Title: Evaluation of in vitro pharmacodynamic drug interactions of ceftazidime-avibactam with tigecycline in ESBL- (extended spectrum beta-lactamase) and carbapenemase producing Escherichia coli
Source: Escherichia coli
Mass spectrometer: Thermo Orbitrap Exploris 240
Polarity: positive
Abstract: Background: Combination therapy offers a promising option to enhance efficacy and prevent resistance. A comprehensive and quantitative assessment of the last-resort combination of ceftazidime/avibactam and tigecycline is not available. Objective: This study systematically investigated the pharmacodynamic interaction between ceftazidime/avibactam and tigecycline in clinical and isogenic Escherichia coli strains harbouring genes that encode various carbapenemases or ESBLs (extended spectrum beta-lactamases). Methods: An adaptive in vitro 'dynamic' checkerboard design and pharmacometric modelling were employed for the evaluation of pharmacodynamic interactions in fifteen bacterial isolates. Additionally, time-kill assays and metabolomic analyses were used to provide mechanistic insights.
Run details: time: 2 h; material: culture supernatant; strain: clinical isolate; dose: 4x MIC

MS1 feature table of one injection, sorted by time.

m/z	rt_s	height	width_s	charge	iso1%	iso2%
338.2071	101	3.4e6	4	-	-	-
457.2653	101	3.1e6	5	-	-	-
183.1126	101	3.1e6	4	-	-	-
484.2650	101	3.0e6	3	-	-	-
158.1174	101	2.9e6	4	-	-	-
172.0966	101	2.9e6	4	-	-	-
347.1960	101	2.7e6	3	-	-	-
301.1755	101	2.7e6	3	-	-	-
602.2843	101	2.6e6	3	-	-	-
208.0966	101	2.5e6	4	-	-	-
370.1969	101	2.4e6	4	-	-	-
305.1489	101	2.4e6	3	-	-	-
330.2020	101	2.4e6	3	-	-	-
293.1490	101	2.3e6	9	-	-	-
424.2438	101	2.3e6	4	-	-	-
326.1706	101	2.3e6	5	-	-	-
242.1498	101	2.2e6	5	-	-	-
402.2232	101	2.2e6	4	-	-	-
600.3958	101	2.2e6	5	1	35	-
377.1704	101	2.1e6	4	-	-	-
312.1915	101	2.1e6	6	-	-	-
570.3489	101	2.1e6	6	1	43	-
343.1992	101	2.0e6	3	-	-	-
277.1543	101	2.0e6	4	-	-	-
413.2391	101	2.0e6	4	-	-	-
346.1761	101	2.0e6	4	-	-	-
404.2175	101	1.9e6	3	-	-	-
288.1914	101	1.8e6	6	-	-	-
570.3124	101	1.8e6	4	-	-	-
371.2285	101	1.8e6	4	-	-	-
602.3196	101	1.7e6	3	-	-	-
408.2126	101	1.7e6	6	-	-	-
400.2437	101	1.6e6	3	-	-	-
556.3331	101	1.6e6	3	-	-	-
364.1840	101	1.5e6	5	-	-	-
137.1071	101	1.5e6	8	-	-	-
365.1702	101	1.5e6	4	-	-	-
372.2125	101	1.5e6	5	-	-	-
296.1964	101	1.5e6	3	-	-	-
323.1599	101	1.4e6	6	-	-	-
351.1910	101	1.4e6	3	-	-	-
215.1177	101	1.4e6	6	-	-	-
167.0813	101	1.3e6	4	-	-	-
325.1757	101	1.3e6	5	-	-	-
233.0953	101	1.3e6	5	-	-	-
337.1754	101	1.3e6	4	-	-	-
331.1859	101	1.2e6	5	-	-	-
313.1754	101	1.2e6	5	-	-	-
329.1704	101	1.2e6	21	-	-	-
324.2277	101	1.1e6	4	-	-	-
129.1020	101	1.1e6	6	-	-	-
157.0969	101	9.9e5	6	-	-	-
372.1914	101	9.8e5	3	-	-	-
207.1489	101	9.3e5	4	-	-	-
505.2107	101	9.1e5	4	-	-	-
385.2442	101	8.8e5	7	-	-	-
450.2229	101	8.8e5	5	-	-	-
283.1650	101	8.5e5	5	-	-	-
182.0809	101	8.3e5	13	-	-	-
398.2283	101	8.1e5	3	-	-	-
254.1497	101	8.0e5	12	-	-	-
394.1753	101	7.5e5	4	-	-	-
223.1439	101	7.4e5	11	-	-	-
323.2074	101	7.4e5	13	-	-	-
84.0433	101	7.0e5	6	-	-	-
634.3803	101	7.0e5	6	-	-	-
397.2442	101	6.8e5	6	-	-	-
305.1703	101	6.7e5	4	-	-	-
269.1493	101	6.6e5	6	-	-	-
281.1491	101	6.2e5	6	-	-	-
464.2386	101	6.1e5	6	-	-	-
322.1764	101	5.8e5	3	-	-	-
256.1655	101	5.8e5	13	-	-	-
478.2539	101	5.7e5	10	-	-	-
328.1864	102	5.2e6	6	1	16	-
620.3643	102	3.8e6	4	1	30	-
211.1075	102	3.5e6	5	-	-	-
229.1180	102	3.5e6	6	-	-	-
290.1131	102	3.3e6	3	-	-	-
201.1231	102	3.3e6	4	-	-	-
572.3646	102	2.5e6	6	1	29	-
669.4170	102	2.4e6	6	1	52	-
699.4636	102	2.0e6	4	-	-	-
552.3746	102	1.8e6	6	-	-	-
685.4489	102	1.8e6	5	-	-	-
592.3446	102	1.5e6	4	-	-	-
228.1340	102	1.5e6	6	-	-	-
568.2967	102	1.3e6	4	-	-	-
657.4171	102	1.1e6	4	-	-	-
337.2230	102	1.1e6	14	-	-	-
187.1075	102	1.1e6	8	-	-	-
323.1962	102	1.0e6	6	-	-	-
618.3512	102	9.3e5	6	-	-	-
310.2121	102	8.7e5	4	-	-	-
443.2496	102	7.9e5	10	-	-	-
231.1126	102	7.7e5	5	-	-	-
181.0969	103	7.2e6	4	-	-	-
412.2226	103	7.1e6	4	1	25	-
489.2734	103	6.4e6	5	1	22	-
185.0917	103	5.3e6	3	-	-	-
443.3226	103	2.0e6	4	-	-	-
126.0547	103	2.0e6	6	-	-	-
482.2964	103	1.8e6	5	-	-	-
452.2767	103	1.7e6	6	-	-	-
276.1339	103	1.6e6	5	-	-	-
130.0497	103	1.6e6	160	-	-	-
60.0442	103	1.5e6	10	-	-	-
505.3018	103	8.0e5	17	-	-	-
227.1024	104	5.3e6	7	1	12	-
406.1969	104	4.8e6	7	1	24	-
643.4378	104	1.7e6	13	-	-	-
171.1490	104	1.3e6	45	-	-	-
247.1927	104	1.1e6	18	-	-	-
169.1333	104	9.7e5	6	-	-	-
303.1547	104	9.0e5	5	-	-	-
209.0919	105	3.2e6	6	-	-	-
195.1126	105	1.8e6	40	-	-	-
650.3748	105	1.0e6	6	-	-	-
626.3173	105	8.6e5	5	-	-	-
469.2283	105	6.9e5	6	-	-	-
683.4689	105	6.6e5	5	-	-	-
382.1394	106	3.8e6	6	1	26	-
768.5214	106	2.0e6	13	1	41	-
784.5530	106	1.7e6	18	1	41	-
655.4378	106	1.1e6	16	-	-	-
364.1288	106	9.4e5	6	-	-	-
783.5401	106	8.7e5	18	-	-	-
263.1495	106	7.4e5	6	-	-	-
100.0755	107	6.6e6	20	-	-	-
385.1966	107	5.5e6	16	1	20	-
290.1131	107	1.6e6	4	-	-	-
220.1177	107	1.2e6	6	-	-	-
129.0656	107	9.9e5	6	-	-	-
369.1653	107	9.6e5	19	-	-	-
756.5215	107	8.4e5	16	-	-	-
351.1544	107	8.0e5	5	-	-	-
156.1129	107	7.3e5	6	-	-	-
330.2291	107	6.4e5	19	-	-	-
573.3486	107	6.4e5	13	-	-	-
383.2286	107	5.9e5	11	-	-	-
245.1922	108	1.3e6	9	-	-	-
881.6051	108	1.1e6	8	1	69	-
330.2383	109	1.5e6	20	-	-	-
459.2596	109	1.3e6	28	-	-	-
629.3738	109	1.2e6	11	-	-	-
470.2968	109	1.1e6	54	-	-	-
516.3387	109	9.6e5	12	-	-	-
158.0810	109	9.5e5	6	-	-	-
175.1075	109	7.8e5	14	-	-	-
272.1602	110	3.5e6	14	-	-	-
227.0814	110	2.4e6	5	-	-	-
510.3279	110	1.8e6	25	-	-	-
176.0915	110	1.1e6	6	-	-	-
483.2596	110	7.7e5	7	-	-	-
599.3754	110	6.4e5	7	-	-	-
360.1584	111	5.7e6	9	1	17	6
604.3365	111	2.1e6	8	1	31	-
192.1017	111	1.6e6	8	-	-	-
560.4009	111	1.5e6	12	-	-	-
179.1177	111	1.3e6	6	-	-	-
602.2845	111	1.3e6	7	-	-	-
419.1810	111	1.1e6	8	-	-	-
167.1177	111	1.0e6	13	-	-	-
350.2064	111	7.6e5	21	-	-	-
539.3180	111	7.6e5	45	-	-	-
631.4378	111	6.5e5	23	-	-	-
71.0854	111	6.1e5	4	-	-	-
150.0581	112	3.6e6	108	1	9	-
489.2736	112	2.1e6	6	-	-	-
122.0729	112	1.2e6	7	-	-	-
352.1321	112	7.4e5	8	-	-	-
523.2578	112	6.8e5	4	-	-	-
610.3008	112	5.9e5	8	-	-	-
218.1021	112	5.8e5	9	-	-	-
473.2753	113	2.4e6	13	1	30	-
120.0653	113	2.4e6	252	-	-	-
137.1071	113	2.1e6	7	-	-	-
400.2550	113	9.3e5	8	-	-	-
267.1702	113	7.9e5	6	-	-	-
101.1071	114	1.7e6	7	-	-	-
149.1071	114	1.7e6	7	-	-	-
315.2103	114	8.0e5	29	-	-	-
199.1439	114	2.7e6	66	1	14	-
463.2885	114	2.4e6	14	1	23	-
323.1386	114	2.2e6	6	-	-	-
195.0762	114	1.8e6	6	-	-	-
212.1027	114	1.3e6	6	-	-	-
691.4490	114	1.1e6	10	1	41	-
479.2623	114	1.1e6	15	-	-	-
564.3015	114	8.7e5	6	-	-	-
320.1237	115	6.0e6	7	1	17	-
105.0697	115	5.4e6	6	1	8	-
340.1863	115	5.0e6	18	-	-	-
122.0962	115	4.6e6	6	1	10	-
302.1131	115	2.3e6	6	1	20	-
360.2125	115	2.0e6	64	1	23	-
317.1339	115	2.0e6	16	1	19	-
503.2162	115	6.6e5	18	-	-	-
667.4012	115	6.1e5	21	-	-	-
434.2390	115	5.8e5	8	-	-	-
562.2494	116	7.5e5	6	-	-	-
245.1493	117	7.4e6	14	1	14	-
227.1024	117	4.6e6	8	1	12	-
782.5371	117	2.1e6	9	-	-	-
120.0806	117	1.9e6	9	-	-	-
487.3120	117	1.8e6	12	1	28	-
492.2893	117	9.8e5	24	-	-	-
521.2960	117	8.4e5	6	-	-	-
613.3908	117	5.7e5	15	-	-	-
584.3644	118	5.9e6	8	1	28	-
473.2964	118	1.3e6	14	-	-	-
507.2420	118	1.2e6	8	-	-	-
378.2383	118	1.2e6	8	-	-	-
582.3121	118	1.1e6	11	1	38	-
587.3841	118	9.2e5	11	-	-	-
558.3488	118	6.8e5	16	-	-	-
511.3314	118	5.7e5	20	-	-	-
132.1017	119	7.1e6	4	-	-	-
681.4167	119	1.0e6	9	1	37	-
175.0864	119	9.7e5	7	-	-	-
469.2286	119	7.8e5	7	-	-	-
244.2018	119	7.0e5	10	-	-	-
471.2444	120	2.9e6	26	1	24	-
590.3291	120	1.3e6	12	1	33	-
399.2598	120	1.3e6	43	-	-	-
346.1428	120	9.9e5	16	-	-	-
305.1703	120	9.3e5	17	-	-	-
201.1595	120	9.0e5	7	-	-	-
87.0996	120	6.4e5	18	-	-	-
251.1574	121	1.1e6	21	-	-	-
341.1896	121	8.0e5	17	-	-	-
215.1388	122	7.4e6	38	1	14	-
321.1110	122	8.2e5	6	-	-	-
324.2024	122	7.7e5	6	-	-	-
273.1266	123	1.8e6	9	1	24	-
440.1811	123	1.7e6	10	1	28	-
97.0759	123	1.4e6	6	-	-	-
298.1756	123	1.1e6	9	-	-	-
371.2071	123	1.0e6	11	-	-	-
226.1184	123	9.4e5	6	-	-	-
390.1768	123	5.9e5	7	-	-	-
314.1709	124	1.1e6	15	-	-	-
585.4324	124	7.1e5	10	-	-	-
76.3893	124	5.8e5	4	-	-	-
199.1803	125	6.6e6	11	1	14	-
659.4692	125	5.2e6	12	1	36	8
671.4692	125	4.7e6	14	1	39	8
382.2098	125	3.4e6	9	1	20	-
344.2676	125	3.0e6	8	-	-	-
719.4687	125	1.4e6	8	1	41	-
251.1430	125	1.4e6	13	-	-	-
326.2433	125	8.4e5	12	-	-	-
606.3867	125	8.0e5	14	-	-	-
675.4636	125	7.8e5	10	-	-	-
679.4373	125	6.9e5	14	-	-	-
717.4535	125	6.1e5	18	-	-	-
588.4320	126	5.5e6	11	1	38	11
709.4822	126	3.7e6	7	1	44	-
86.0641	126	6.8e5	7	-	-	-
574.4169	127	5.3e6	10	1	30	-
366.2357	127	4.5e6	11	1	17	-
345.2512	127	3.6e6	8	-	-	-
293.1129	127	3.3e6	7	1	22	-
86.0948	127	2.6e6	12	-	-	-
165.1020	127	1.6e6	11	-	-	-
622.4162	127	1.4e6	16	-	-	-
130.0860	127	1.2e6	8	-	-	-
725.4562	127	6.7e5	7	1	57	-
365.2065	127	6.1e5	19	-	-	-
213.1596	127	6.9e6	10	1	12	-
120.0806	127	2.0e6	4	-	-	-
707.4665	127	1.4e6	9	1	41	-
303.1547	127	6.1e5	13	-	-	-
72.0806	128	3.7e6	15	-	-	-
185.1646	128	3.1e6	11	1	12	-
212.1028	128	1.4e6	6	-	-	-
170.0810	128	1.3e6	10	-	-	-
247.1109	128	1.2e6	10	-	-	-
277.1216	129	2.0e6	11	-	-	-
289.1390	129	1.0e6	5	-	-	-
228.4188	129	9.1e5	6	-	-	-
392.1813	130	3.2e6	13	1	22	-
419.1809	130	1.3e6	8	-	-	-
269.1857	130	7.6e5	6	-	-	-
593.3842	130	6.7e5	15	-	-	-
369.2130	131	1.4e6	15	-	-	-
380.1942	131	1.3e6	10	-	-	-
251.1429	131	1.1e6	6	-	-	-
705.4510	131	7.9e5	9	1	38	-
85.5602	131	5.9e5	9	-	-	-
70.0639	132	2.8e6	13	-	-	-
279.1336	133	1.4e6	17	-	-	-
102.1024	133	1.4e6	5	-	-	-
123.0915	133	8.3e5	14	-	-	-
309.1805	133	7.8e5	10	-	-	-
233.1741	133	6.7e5	24	-	-	-
229.1466	133	6.4e5	22	-	-	-
463.2181	133	5.9e5	8	-	-	-
657.4535	134	3.8e6	12	1	33	-
120.0806	134	3.3e6	12	1	12	-
343.2356	134	2.7e6	10	-	-	-
342.2489	134	2.2e6	9	-	-	-
592.3808	134	2.2e6	10	-	-	-
364.2203	134	1.6e6	13	1	23	-
183.1490	134	1.4e6	16	-	-	-
414.2788	134	1.3e6	11	-	-	-
780.5215	134	7.5e5	13	1	48	-
712.4108	134	7.3e5	8	1	72	-
677.4214	134	5.9e5	5	-	-	-
188.1279	134	5.7e5	10	-	-	-
669.4534	135	4.3e6	11	1	33	-
211.1439	135	2.7e6	44	-	-	-
306.1443	135	2.0e6	10	1	16	-
570.3853	135	1.6e6	10	1	28	-
456.2337	135	1.0e6	12	-	-	-
323.1386	135	9.5e5	7	-	-	-
280.1671	135	7.3e5	9	-	-	-
594.3842	135	6.7e5	7	-	-	-
347.1596	135	6.6e5	11	-	-	-
673.4480	135	5.7e5	10	-	-	-
408.2489	136	2.3e6	9	1	24	-
219.0796	136	1.5e6	7	-	-	-
601.3434	136	1.3e6	18	1	37	-
215.1024	136	1.2e6	14	-	-	-
290.1577	136	1.1e6	6	-	-	-
339.1659	136	1.0e6	8	-	-	-
647.3746	136	6.5e5	7	-	-	-
132.1017	137	7.3e6	22	-	-	-
271.1650	137	1.5e6	9	-	-	-
649.3430	137	1.4e6	8	1	31	-
251.1410	137	1.4e6	20	-	-	-
279.1621	137	1.3e6	5	-	-	-
171.0762	137	6.9e5	7	-	-	-
482.2967	138	1.8e6	10	1	27	-
251.1578	138	1.5e6	28	-	-	-
410.1707	138	1.4e6	7	1	26	-
374.2283	138	1.2e6	59	-	-	-
135.0915	138	1.2e6	7	-	-	-
546.3855	138	1.1e6	13	-	-	-
768.5216	138	1.1e6	8	1	40	-
280.1674	138	7.1e5	3	-	-	-
136.0616	139	2.0e6	6	-	-	-
259.1287	139	8.5e5	10	-	-	-
224.0916	139	7.6e5	6	-	-	-
229.1614	139	7.4e5	7	-	-	-
362.2105	139	6.7e5	11	-	-	-
76.0391	140	1.1e6	137	-	-	-
251.1383	140	7.0e5	59	-	-	-
231.1588	140	6.7e5	35	-	-	-
87.0996	140	6.5e5	10	-	-	-
539.2852	140	6.4e5	10	-	-	-
300.1550	140	1.9e6	16	1	14	-
377.1452	140	1.8e6	6	-	-	-
403.1528	140	6.5e5	9	-	-	-
677.4339	141	8.5e5	11	1	43	-
233.1282	141	7.3e5	13	-	-	-
449.2729	142	8.6e5	11	-	-	-
580.3693	142	5.8e5	17	-	-	-
505.3015	143	6.7e6	12	1	27	5
139.0500	143	3.9e6	7	1	7	-
378.2383	143	1.1e6	12	1	27	-
356.2653	143	1.0e6	9	-	-	-
303.1910	143	9.8e5	9	-	-	-
277.1178	144	3.6e6	12	1	15	-
754.5059	144	2.0e6	11	1	43	-
514.3228	144	1.7e6	52	-	-	-
268.1037	144	1.2e6	8	-	-	-
229.1485	144	8.3e5	8	-	-	-
553.2286	144	7.2e5	10	-	-	-
132.1017	145	7.5e6	5	-	-	-
99.0915	145	4.3e6	5	-	-	-
337.2230	145	1.2e6	20	-	-	-
604.3334	145	9.4e5	10	1	39	-
228.4164	145	9.0e5	20	-	-	-
505.2286	145	8.4e5	20	1	37	-
698.3951	145	8.4e5	7	-	-	-
355.1761	145	6.5e5	7	-	-	-
306.1081	146	2.4e6	6	1	18	-
360.1940	146	1.7e6	15	-	-	-
209.1283	146	1.2e6	15	-	-	-
544.3334	146	1.2e6	23	-	-	-
621.3231	146	8.3e5	18	-	-	-
229.1472	146	8.0e5	20	-	-	-
576.3958	146	7.8e5	14	-	-	-
187.1439	146	5.7e5	9	-	-	-
615.3587	147	5.4e6	10	1	27	9
572.4010	147	4.2e6	11	1	32	-
560.4011	147	2.2e6	22	1	46	-
550.2861	147	2.1e6	6	1	30	-
657.3959	147	1.8e6	16	1	46	-
489.3640	147	1.8e6	7	1	29	-
288.0975	147	1.5e6	6	-	-	-
521.2964	147	9.3e5	9	1	45	-
233.1771	147	9.0e5	57	-	-	-
199.1803	148	2.0e6	20	1	14	-
305.1492	148	1.4e6	9	1	25	-
61.2968	148	1.2e6	20	-	-	-
525.3754	148	8.9e5	7	-	-	-
599.3277	148	7.9e5	18	1	32	-
426.3070	148	7.9e5	6	-	-	-
